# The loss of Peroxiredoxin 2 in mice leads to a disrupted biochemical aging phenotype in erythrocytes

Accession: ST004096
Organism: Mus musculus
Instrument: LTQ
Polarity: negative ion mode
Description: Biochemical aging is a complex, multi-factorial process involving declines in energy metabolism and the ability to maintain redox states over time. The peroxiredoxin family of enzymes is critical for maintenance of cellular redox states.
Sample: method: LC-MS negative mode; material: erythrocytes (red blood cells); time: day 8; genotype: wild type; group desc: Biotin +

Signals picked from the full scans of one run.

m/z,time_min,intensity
641.6,5.81,2.9e3
618.0,5.81,1.1e4
846.9,5.81,1.1e4
881.4,5.81,1.0e4
280.4,5.81,9.9e3
604.1,5.81,9.2e3
806.5,5.81,9.0e3
555.8,5.81,7.1e3
596.2,5.81,6.8e3
611.4,5.81,4.8e3
224.2,5.81,4.7e3
247.2,5.81,4.7e3
888.2,5.82,1.2e4
233.2,5.82,1.1e4
392.4,5.82,1.0e4
451.4,5.82,1.0e4
178.2,5.82,1.0e4
236.3,5.82,9.0e3
528.5,5.82,8.5e3
398.4,5.82,8.4e3
805.5,5.82,7.7e3
239.2,5.82,7.3e3
821.6,5.82,6.9e3
457.1,5.82,5.7e3
540.7,5.82,4.7e3
321.5,5.82,4.5e3
361.4,5.82,3.8e3
643.0,5.82,2.6e3
836.0,5.83,1.3e4
271.3,5.83,1.2e4
131.2,5.83,1.2e4
748.6,5.83,9.5e3
667.6,5.83,7.5e3
890.2,5.83,6.3e3
174.2,5.83,6.2e3
394.4,5.83,5.6e3
355.9,5.83,4.8e3
384.3,5.83,4.5e3
110.2,5.83,4.1e3
919.4,5.83,3.1e3
903.7,5.83,8.3e3
497.5,5.83,3.7e3
152.2,5.84,1.4e4
661.9,5.84,1.2e4
821.0,5.84,1.1e4
242.4,5.84,1.1e4
371.3,5.84,7.5e3
329.8,5.84,7.3e3
287.4,5.84,6.4e3
358.7,5.84,5.9e3
430.3,5.84,3.2e3
563.4,5.84,2.6e3
675.0,5.85,4.7e3
264.2,5.85,4.7e3
678.7,5.85,4.3e3
357.2,5.85,1.1e4
505.8,5.85,1.1e4
680.2,5.85,9.0e3
191.3,5.85,7.6e3
370.6,5.85,6.4e3
752.5,5.85,4.7e3
853.5,5.85,4.4e3
570.2,5.85,4.2e3
850.1,5.85,3.2e3
162.2,5.86,1.2e4
393.1,5.86,1.0e4
869.4,5.86,1.0e4
407.5,5.86,8.9e3
507.5,5.86,8.0e3
632.3,5.86,7.5e3
142.4,5.86,6.9e3
509.0,5.86,3.8e3
414.3,5.86,3.4e3
779.1,5.87,1.1e4
693.7,5.87,1.0e4
327.5,5.87,9.6e3
436.6,5.87,9.3e3
639.7,5.87,5.7e3
829.6,5.87,5.4e3
441.7,5.87,5.1e3
306.3,5.87,4.8e3
274.2,5.87,4.0e3
506.7,5.87,7.9e3
804.5,5.87,6.6e3
238.2,5.87,6.1e3
302.4,5.87,5.6e3
747.2,5.87,5.3e3
272.5,5.87,5.3e3
633.1,5.87,5.2e3
294.3,5.87,5.2e3
466.5,5.87,4.2e3
307.3,5.87,4.1e3
696.4,5.87,2.7e3
144.2,5.88,1.2e4
244.1,5.88,1.0e4
460.5,5.88,8.9e3
411.7,5.88,6.7e3
863.2,5.88,5.9e3
263.2,5.88,5.4e3
538.6,5.88,4.6e3
914.6,5.88,4.2e3
582.1,5.88,4.1e3
432.3,5.88,3.5e3
624.7,5.88,3.3e3
452.4,5.88,2.8e3
469.1,5.88,2.7e3
826.5,5.88,2.6e3
889.1,5.89,1.0e4
524.7,5.89,9.4e3
691.5,5.89,7.5e3
745.6,5.89,7.4e3
433.4,5.89,6.7e3
653.5,5.89,6.1e3
477.5,5.89,4.4e3
837.5,5.89,1.1e4
847.3,5.89,1.0e4
300.6,5.89,8.9e3
354.4,5.89,8.7e3
401.4,5.89,8.7e3
690.5,5.89,8.1e3
556.3,5.89,7.9e3
709.0,5.89,7.7e3
170.2,5.90,1.0e4
372.2,5.90,8.3e3
710.0,5.90,6.5e3
695.2,5.90,6.4e3
639.3,5.90,6.2e3
675.8,5.90,6.0e3
479.5,5.90,5.9e3
396.8,5.90,5.7e3
308.3,5.90,5.4e3
323.3,5.90,5.4e3
810.4,5.90,4.8e3
867.0,5.90,4.6e3
292.2,5.90,4.4e3
674.6,5.90,4.3e3
384.6,5.90,3.9e3
481.3,5.91,1.4e4
569.9,5.91,1.1e4
474.5,5.91,5.9e3
390.5,5.91,5.5e3
289.2,5.91,4.8e3
715.5,5.91,4.7e3
751.8,5.91,4.5e3
744.6,5.91,3.7e3
879.8,5.91,1.4e4
731.6,5.91,8.9e3
111.2,5.91,7.0e3
462.5,5.91,6.4e3
688.6,5.91,6.1e3
555.4,5.91,5.9e3
394.5,5.91,5.1e3
915.7,5.91,4.2e3
438.3,5.91,4.0e3
806.1,5.92,8.2e3
778.3,5.92,7.5e3
708.4,5.92,7.0e3
902.6,5.92,6.9e3
226.2,5.92,6.9e3
377.3,5.92,6.4e3
848.9,5.92,5.6e3
705.1,5.92,4.7e3
457.3,5.92,4.7e3
456.3,5.92,4.4e3
142.1,5.92,3.3e3
657.2,5.92,2.8e3
846.3,5.93,1.4e4
877.5,5.93,1.0e4
250.3,5.93,9.5e3
667.4,5.93,8.3e3
633.7,5.93,7.5e3
652.7,5.93,7.0e3
247.1,5.93,6.2e3
779.9,5.93,5.8e3
913.5,5.93,5.6e3
919.5,5.93,5.6e3
428.7,5.93,4.6e3
726.4,5.93,3.8e3
422.4,5.93,3.6e3
932.4,5.93,2.6e3
612.5,5.93,2.6e3
475.4,5.93,1.3e4
664.8,5.93,1.2e4
776.6,5.93,1.2e4
720.7,5.93,1.1e4
694.1,5.93,8.8e3
208.2,5.93,8.6e3
654.0,5.93,7.4e3
437.4,5.93,7.1e3
310.4,5.93,6.7e3
907.7,5.93,6.2e3
440.4,5.93,5.9e3
889.8,5.93,5.7e3
772.9,5.93,5.5e3
766.7,5.93,5.5e3
386.4,5.93,3.8e3
484.2,5.93,3.2e3
493.3,5.93,3.0e3
258.7,5.94,1.5e4
153.2,5.94,1.2e4
395.4,5.94,1.1e4
337.4,5.94,9.8e3
443.4,5.94,9.5e3
160.2,5.94,5.7e3
467.3,5.94,4.5e3
771.7,5.94,4.5e3
424.3,5.94,4.0e3
458.4,5.94,3.6e3
866.5,5.95,1.0e4
419.4,5.95,1.0e4
371.9,5.95,9.5e3
366.5,5.95,6.8e3
592.5,5.95,6.5e3
217.1,5.95,5.6e3
414.8,5.95,5.0e3
336.4,5.95,4.4e3
465.9,5.95,4.4e3
361.5,5.95,3.5e3
358.1,5.95,3.3e3
252.4,5.95,1.4e4
667.7,5.95,9.8e3
338.6,5.95,8.4e3
197.2,5.95,8.2e3
691.8,5.95,7.5e3
196.2,5.95,6.5e3
370.9,5.95,5.2e3
383.5,5.95,5.2e3
408.2,5.95,4.9e3
904.7,5.95,3.6e3
473.5,5.96,1.2e4
393.0,5.96,1.0e4
116.2,5.96,7.5e3
666.6,5.96,7.3e3
204.2,5.96,7.2e3
371.4,5.96,6.9e3
638.8,5.96,6.7e3
126.2,5.96,6.2e3
607.8,5.96,5.7e3
750.6,5.96,5.6e3
240.3,5.96,4.9e3
335.4,5.96,2.6e3
688.1,5.97,6.5e3
668.4,5.97,5.9e3
636.8,5.97,1.1e4
883.1,5.97,1.1e4
677.1,5.97,8.7e3
706.7,5.97,8.5e3
300.4,5.97,8.4e3
456.8,5.97,7.5e3
655.1,5.97,6.0e3
595.4,5.97,5.6e3
476.8,5.97,4.9e3
918.9,5.97,4.7e3
203.2,5.97,4.5e3
582.3,5.97,4.3e3
628.4,5.97,3.7e3
224.1,5.97,3.3e3
641.9,5.97,2.4e3
941.4,5.97,2.4e3
866.1,5.98,1.2e4
127.2,5.98,1.1e4
632.7,5.98,1.0e4
407.4,5.98,9.8e3
714.5,5.98,7.7e3
421.2,5.98,7.1e3
505.4,5.98,6.5e3
692.9,5.98,6.3e3
370.5,5.98,6.0e3
775.6,5.98,5.8e3
611.7,5.98,4.0e3
553.5,5.98,3.8e3
561.6,5.99,1.4e4
400.9,5.99,1.2e4
860.9,5.99,9.8e3
363.3,5.99,7.9e3
793.6,5.99,6.4e3
902.8,5.99,5.6e3
376.3,5.99,5.1e3
609.5,5.99,4.9e3
724.6,5.99,4.8e3
537.5,5.99,3.6e3
913.7,5.99,3.3e3
302.3,6.00,5.6e3
142.2,6.00,5.6e3
379.3,6.00,5.0e3
462.8,6.00,4.7e3
894.3,6.00,4.4e3
216.3,6.00,4.1e3
491.6,6.00,4.0e3
508.4,6.00,3.4e3
826.5,6.00,2.4e3
660.7,6.00,1.3e4
356.7,6.00,1.2e4
209.2,6.00,1.1e4
399.3,6.00,1.1e4
888.6,6.00,1.1e4
680.8,6.00,9.2e3
342.4,6.00,5.3e3
788.2,6.00,4.8e3
610.1,6.00,4.5e3
779.4,6.00,3.5e3
455.7,6.00,3.2e3
336.6,6.00,2.4e3
499.9,6.01,1.4e4
773.6,6.01,1.2e4
807.3,6.01,9.9e3
540.4,6.01,9.7e3
314.2,6.01,9.3e3
476.5,6.01,7.0e3
273.2,6.01,6.9e3
705.6,6.01,6.9e3
654.5,6.01,6.7e3
442.5,6.01,6.2e3
619.9,6.01,4.2e3
495.4,6.01,4.0e3
538.7,6.01,3.8e3
736.3,6.01,3.4e3
805.9,6.01,1.5e4
354.8,6.01,1.2e4
843.6,6.01,8.0e3
707.3,6.01,7.5e3
193.2,6.01,6.7e3
822.4,6.01,6.1e3
653.6,6.01,4.8e3
901.5,6.01,4.4e3
236.3,6.01,3.9e3
608.6,6.01,3.7e3
568.4,6.01,2.8e3
315.3,6.02,1.1e4
808.3,6.02,1.1e4
354.4,6.02,8.4e3
849.2,6.02,8.2e3
296.5,6.02,7.8e3
708.8,6.02,7.1e3
661.7,6.02,7.0e3
416.5,6.02,5.2e3
432.4,6.02,4.7e3
435.4,6.02,4.5e3
496.4,6.02,3.7e3
696.7,6.02,3.4e3
814.5,6.02,3.3e3
501.4,6.02,2.7e3
847.2,6.03,1.0e4
464.4,6.03,9.3e3
869.3,6.03,9.0e3
292.2,6.03,8.3e3
878.7,6.03,6.1e3
909.1,6.03,5.9e3
272.3,6.03,5.7e3
767.3,6.03,4.6e3
908.1,6.03,4.2e3
724.9,6.03,4.0e3
953.7,6.03,3.8e3
308.4,6.03,3.2e3
513.5,6.03,2.3e3
328.5,6.04,1.1e4
141.1,6.04,8.8e3
520.5,6.04,6.2e3
388.0,6.04,5.5e3
324.6,6.04,5.0e3
534.8,6.04,4.0e3
584.4,6.04,3.4e3
373.9,6.04,9.8e3
375.2,6.04,9.2e3
651.7,6.04,9.0e3
441.5,6.04,8.2e3
505.8,6.04,7.3e3
384.7,6.04,6.1e3
732.6,6.04,5.5e3
794.9,6.04,5.1e3
478.5,6.04,4.9e3
424.5,6.04,4.8e3
386.8,6.04,4.8e3
110.3,6.04,3.3e3
702.9,6.04,2.8e3
413.1,6.05,1.0e4
400.2,6.05,1.0e4
694.7,6.05,9.9e3
691.8,6.05,7.9e3
395.3,6.05,5.1e3
541.9,6.05,4.9e3
683.8,6.05,4.2e3
337.4,6.05,3.3e3
467.4,6.05,3.2e3
661.8,6.06,1.0e4
708.4,6.06,8.0e3
431.2,6.06,7.6e3
676.6,6.06,7.4e3
716.6,6.06,6.7e3
402.0,6.06,6.2e3
705.1,6.06,5.5e3
218.3,6.06,5.3e3
842.4,6.06,5.1e3
386.5,6.06,5.0e3
927.6,6.06,3.3e3
622.7,6.06,1.1e4
867.9,6.06,9.4e3
261.3,6.06,9.3e3
889.0,6.06,7.0e3
291.2,6.06,6.3e3
